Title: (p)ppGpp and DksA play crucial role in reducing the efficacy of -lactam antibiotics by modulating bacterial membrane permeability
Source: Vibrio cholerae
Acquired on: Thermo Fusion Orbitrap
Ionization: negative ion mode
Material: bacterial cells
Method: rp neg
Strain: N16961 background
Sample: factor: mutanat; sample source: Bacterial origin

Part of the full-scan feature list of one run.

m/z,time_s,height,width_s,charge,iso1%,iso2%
150.9827,102,1.7e4,53,-,-,-
356.8307,102,1.1e4,64,-,-,-
133.0505,102,8.7e3,11,-,-,-
244.1304,102,7.1e3,11,-,-,-
264.0104,102,7.0e3,9,-,-,-
163.0399,102,6.6e3,16,-,-,-
237.9078,102,5.5e3,94,-,-,-
343.8937,102,4.6e3,18,-,-,-
85.0293,102,4.1e3,21,-,-,-
217.8502,102,4.0e3,25,-,-,-
229.9604,102,3.8e3,9,-,-,-
191.9303,102,3.7e3,19,-,-,-
229.8743,104,3.3e4,78,-,-,-
220.0089,104,3.0e4,9,-,-,-
347.9413,104,2.3e4,11,-,-,-
275.8799,104,2.3e4,94,-,-,-
92.0252,104,2.1e4,11,-,-,-
185.9939,104,1.3e4,12,-,-,-
231.8714,104,1.3e4,69,-,-,-
415.9288,104,1.0e4,7,-,-,-
236.9565,104,9.4e3,9,-,-,-
195.9680,104,9.3e3,150,-,-,-
234.9562,104,9.0e3,9,-,-,-
277.9676,104,8.3e3,9,-,-,-
213.8732,104,6.3e3,65,-,-,-
322.9405,104,5.5e3,11,-,-,-
292.8704,104,4.9e3,32,-,-,-
246.9653,104,3.5e3,14,-,-,-
136.0281,106,2.7e4,11,-,-,-
213.0129,106,2.6e4,11,-,-,-
279.9538,106,2.6e4,9,-,-,-
272.9579,106,2.1e4,12,-,-,-
173.0091,106,2.0e4,11,-,-,-
181.0367,106,2.0e4,9,-,-,-
287.9964,106,1.7e4,11,-,-,-
325.9593,106,1.7e4,9,-,-,-
192.9898,106,1.6e4,11,-,-,-
260.9775,106,1.4e4,9,-,-,-
264.0741,106,1.1e4,9,-,-,-
290.8741,106,8.9e3,11,-,-,-
286.0560,106,8.3e3,7,-,-,-
269.8452,106,8.0e3,27,-,-,-
316.9991,106,7.9e3,7,-,-,-
354.0434,106,7.6e3,9,-,-,-
332.9768,106,6.9e3,9,-,-,-
194.9883,106,6.8e3,58,-,-,-
302.9437,106,6.1e3,7,-,-,-
393.9469,106,5.9e3,7,-,-,-
227.9603,106,5.8e3,9,-,-,-
397.9237,106,5.6e3,9,-,-,-
231.9436,106,5.4e3,28,-,-,-
252.9003,106,5.3e3,9,-,-,-
254.8976,106,5.2e3,7,-,-,-
396.8813,106,4.6e3,7,-,-,-
337.9124,106,4.0e3,7,-,-,-
262.0151,106,3.9e3,7,-,-,-
74.0246,106,3.4e3,19,-,-,-
262.9747,106,3.0e3,7,-,-,-
288.8771,108,1.1e4,11,-,-,-
292.9882,108,6.5e3,11,-,-,-
327.8593,108,6.2e3,51,-,-,-
135.0507,108,4.3e3,12,-,-,-
501.9126,108,3.4e3,11,-,-,-
460.8560,108,2.9e3,28,-,-,-
243.0988,109,2.4e4,19,-,-,-
240.9027,109,8.2e3,69,-,-,-
134.9878,109,6.1e3,101,-,-,-
372.0703,109,4.9e3,14,-,-,-
336.8908,109,4.8e3,9,-,-,-
263.8557,109,4.0e3,39,-,-,-
196.9219,109,3.9e3,39,-,-,-
288.1203,109,3.5e3,7,-,-,-
205.9359,111,1.8e4,83,-,-,-
177.0404,111,6.7e3,14,-,-,-
161.0091,113,1.5e4,7,-,-,-
395.9012,113,7.3e3,7,-,-,-
276.9784,113,6.5e3,7,-,-,-
262.9119,113,5.9e3,80,-,-,-
403.8786,113,4.3e3,42,-,-,-
376.8539,113,3.8e3,7,-,-,-
305.9318,115,2.6e4,11,-,-,-
277.9369,115,1.9e4,11,-,-,-
172.9622,115,1.8e4,11,-,-,-
275.8454,115,1.8e4,11,-,-,-
277.8424,115,1.7e4,9,-,-,-
250.9787,115,1.7e4,11,-,-,-
335.8567,115,1.4e4,9,-,-,-
327.9138,115,1.3e4,11,-,-,-
248.9834,115,1.1e4,11,-,-,-
244.9618,115,1.1e4,11,-,-,-
252.9968,115,9.7e3,7,-,-,-
337.8539,115,8.9e3,9,-,-,-
296.9148,115,8.3e3,7,-,-,-
285.8741,115,8.0e3,9,-,-,-
272.9609,115,7.6e3,9,-,-,-
301.9374,115,6.3e3,7,-,-,-
287.8713,115,6.2e3,9,-,-,-
377.8960,115,5.9e3,7,-,-,-
159.0298,115,5.8e3,16,-,-,-
231.0988,115,5.7e3,11,-,-,-
